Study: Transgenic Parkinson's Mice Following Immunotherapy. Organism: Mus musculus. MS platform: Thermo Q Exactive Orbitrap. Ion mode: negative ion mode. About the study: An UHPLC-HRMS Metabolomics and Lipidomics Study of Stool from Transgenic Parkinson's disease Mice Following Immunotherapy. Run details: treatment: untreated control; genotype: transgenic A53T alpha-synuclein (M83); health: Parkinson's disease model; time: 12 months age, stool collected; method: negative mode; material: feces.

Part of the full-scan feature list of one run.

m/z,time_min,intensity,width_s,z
734.792,1.80,9.0e4,36,1
406.892,1.80,8.6e4,157,-
732.794,1.81,9.5e4,91,-
600.853,1.82,6.8e4,82,-
537.861,1.82,2.0e6,203,-
539.859,1.82,8.9e5,204,-
810.811,1.83,8.7e4,136,1
670.838,1.84,2.3e5,151,-
547.386,1.84,1.1e5,7,1
770.867,1.85,2.0e5,23,1
634.892,1.85,1.9e5,286,-
607.410,1.86,2.3e6,9,1
675.398,1.86,1.6e5,8,1
605.848,1.86,8.0e4,98,-
524.913,1.99,1.3e5,115,1
600.814,2.36,8.4e4,194,1
834.771,2.48,8.6e4,192,-
654.891,2.50,1.3e5,154,-
460.918,2.51,4.5e5,152,-
598.816,2.51,1.4e5,213,-
424.929,2.53,8.3e4,187,-
614.899,2.75,8.6e4,177,-
518.915,2.77,3.0e5,180,-
936.799,2.81,7.0e4,136,-
400.910,2.83,9.5e4,835,-
800.823,2.84,8.4e4,167,-
952.773,2.86,1.8e5,157,-
816.799,2.86,1.4e5,183,1
958.791,2.94,1.1e5,177,-
916.802,2.94,2.3e5,200,-
1224.723,2.96,8.0e4,137,-
650.869,2.98,3.0e6,292,-
786.844,2.98,1.9e6,307,1
1058.794,2.98,4.2e5,311,-
596.819,2.98,1.6e5,194,-
923.823,2.98,1.3e5,292,-
1094.766,2.98,1.0e5,183,1
1188.752,2.99,1.0e5,140,-
1052.777,3.06,1.6e5,178,-
652.873,3.08,8.8e4,245,-
1088.748,3.10,1.3e5,140,-
582.379,3.23,2.4e5,10,-
583.382,3.25,8.0e4,10,1
654.862,3.27,7.0e4,291,-
809.811,3.29,8.8e4,189,-
284.931,3.40,9.9e4,315,-
854.832,3.40,7.0e4,179,1
788.848,3.44,7.2e4,289,-
780.827,3.46,2.1e5,201,-
379.922,3.46,1.2e5,284,-
248.974,3.51,7.2e4,64,-
378.919,3.61,1.7e6,297,-
822.816,3.66,7.4e4,203,-
515.897,3.68,3.0e5,314,-
1059.798,3.80,7.7e4,255,-
651.873,3.80,3.4e5,291,-
518.887,3.80,7.2e4,313,-
922.819,3.85,7.6e5,299,-
248.974,3.92,7.1e4,24,-
460.918,4.34,3.1e5,8,1
1194.769,4.34,1.9e5,254,-
484.861,4.52,7.7e4,5,-
465.305,4.57,4.7e5,8,1
460.918,4.61,3.1e5,8,-
1330.744,4.65,1.0e5,253,-
248.974,4.72,7.8e4,81,-
643.852,4.80,8.2e4,9,-
460.918,4.89,2.6e5,9,-
461.871,4.98,1.5e5,9,-
460.918,5.07,2.5e5,8,-
479.321,5.10,7.0e4,8,1
394.890,5.45,1.3e5,45,-
665.845,5.48,2.1e5,91,-
530.866,5.50,2.8e5,45,-
353.841,5.50,1.1e5,45,-
396.349,5.51,6.8e4,5,1
493.337,5.53,1.0e5,5,1
248.974,5.61,7.4e4,5,-
248.974,5.88,7.0e4,9,-
607.423,6.08,1.7e5,5,1
248.974,6.18,7.2e4,28,-
619.423,6.18,7.0e4,5,-
564.345,6.22,1.7e5,4,1
699.029,6.40,8.0e4,52,1
621.438,6.40,5.2e5,6,1
663.071,6.42,1.3e5,45,1
697.032,6.42,7.8e4,50,1
248.974,6.49,7.3e4,6,-
678.436,6.51,4.4e5,5,1
736.442,6.58,7.8e4,5,1
248.974,6.63,7.2e4,5,-
386.940,6.65,1.7e5,715,-
801.416,6.65,1.2e5,5,1
937.391,6.65,7.4e4,4,1
665.441,6.66,4.7e6,5,1
460.918,6.76,1.1e5,17,-
460.918,7.02,9.2e4,8,-
351.844,7.02,7.0e4,16,-
588.468,7.11,9.2e4,5,1
695.097,7.14,1.1e5,14,1
741.077,7.14,9.6e4,39,1
729.058,7.14,8.1e4,56,-
691.103,7.15,2.3e5,15,-
727.061,7.15,1.2e5,57,-
725.064,7.15,1.1e5,56,1
677.086,7.15,1.0e5,20,-
753.095,7.15,8.5e4,15,-
693.100,7.15,2.1e5,15,-
657.141,7.15,2.1e5,11,1
631.107,7.15,7.6e4,13,1
707.115,7.16,1.5e5,15,1
593.452,7.17,1.5e5,5,1
679.084,7.17,9.5e4,20,1
575.138,7.17,6.9e4,7,1
623.115,7.18,1.4e5,6,1
627.111,7.18,1.2e5,8,1
719.134,7.18,1.1e5,42,1
645.123,7.18,8.9e4,13,-
675.088,7.18,7.4e4,10,-
561.122,7.18,7.2e4,6,1
643.126,7.18,1.1e5,13,-
739.079,7.18,9.1e4,38,-
641.128,7.18,8.9e4,10,1
603.169,7.18,7.5e4,6,1
661.135,7.18,7.1e4,12,-
587.157,7.18,7.1e4,6,1
705.118,7.19,1.7e5,14,-
589.154,7.19,1.4e5,6,1
655.144,7.19,1.3e5,10,1
689.105,7.19,1.3e5,13,-
637.131,7.19,9.6e4,6,1
661.073,7.19,8.6e4,10,1
657.077,7.19,6.9e4,6,-
671.157,7.20,1.2e5,10,1
721.131,7.20,1.1e5,14,-
703.121,7.20,9.4e4,12,-
755.092,7.22,9.6e4,31,-
383.354,7.24,8.0e4,5,1
690.473,7.33,2.0e5,5,1
704.489,7.35,7.0e4,5,1
778.571,7.44,2.5e5,5,1
673.154,7.44,9.8e4,11,-
623.115,7.44,7.1e4,8,1
720.484,7.44,1.2e5,5,1
669.160,7.44,7.1e4,11,-
747.568,7.67,7.7e4,6,1
589.154,7.68,8.4e4,7,-
623.115,7.69,8.1e4,8,1
760.560,7.73,1.1e5,6,1
685.173,7.74,8.3e4,13,-
621.483,7.82,4.1e5,6,1
928.836,7.83,9.6e5,30,-
553.496,7.83,1.6e5,6,1
794.866,7.83,1.0e5,30,-
1336.761,7.83,1.0e5,20,1
776.471,7.83,7.2e4,5,1
1064.811,7.84,4.5e5,29,1
566.901,7.84,1.3e5,33,-
662.478,7.84,2.0e6,5,1
325.896,7.84,4.0e5,106,1
1200.786,7.84,2.1e5,28,-
248.974,7.85,7.6e4,19,-
929.840,7.86,1.5e5,30,1
248.974,8.01,6.8e4,3,-
248.974,8.09,7.6e4,5,-
212.979,8.11,7.5e4,630,-
384.910,8.12,8.2e4,710,-
248.974,8.14,7.1e4,2,-
673.836,8.28,3.7e5,7,-
675.835,8.29,1.7e5,7,1
582.511,8.33,1.4e5,5,1
650.499,8.34,2.5e5,5,1
762.530,8.49,1.1e5,7,1
484.930,8.50,6.9e4,165,-
695.505,8.50,1.5e5,6,1
649.515,8.51,1.8e7,6,1
520.870,8.51,8.8e4,173,-
581.527,8.51,7.3e6,6,1
794.866,8.51,1.2e5,75,1
571.498,8.53,1.0e5,6,1
584.537,8.53,8.6e4,6,-
749.535,8.53,5.5e5,6,1
658.891,8.53,1.7e5,114,-
384.936,8.67,1.2e7,742,-
521.914,8.67,1.3e6,403,-
598.533,8.67,5.1e5,6,1
204.970,8.67,1.3e5,80,-
664.514,8.67,7.9e6,6,1
362.941,8.67,1.2e5,9,-
650.869,8.68,3.1e6,9,1
1058.794,8.68,3.0e5,38,-
634.892,8.68,1.6e5,8,-
396.891,8.68,1.6e5,7,-
550.520,8.68,1.4e5,6,1
520.911,8.68,1.3e7,437,-
596.527,8.68,5.7e6,6,1
801.820,8.68,1.1e5,8,-
770.867,8.68,1.1e5,8,-
582.881,8.68,1.0e5,36,-
586.498,8.68,9.3e4,6,1
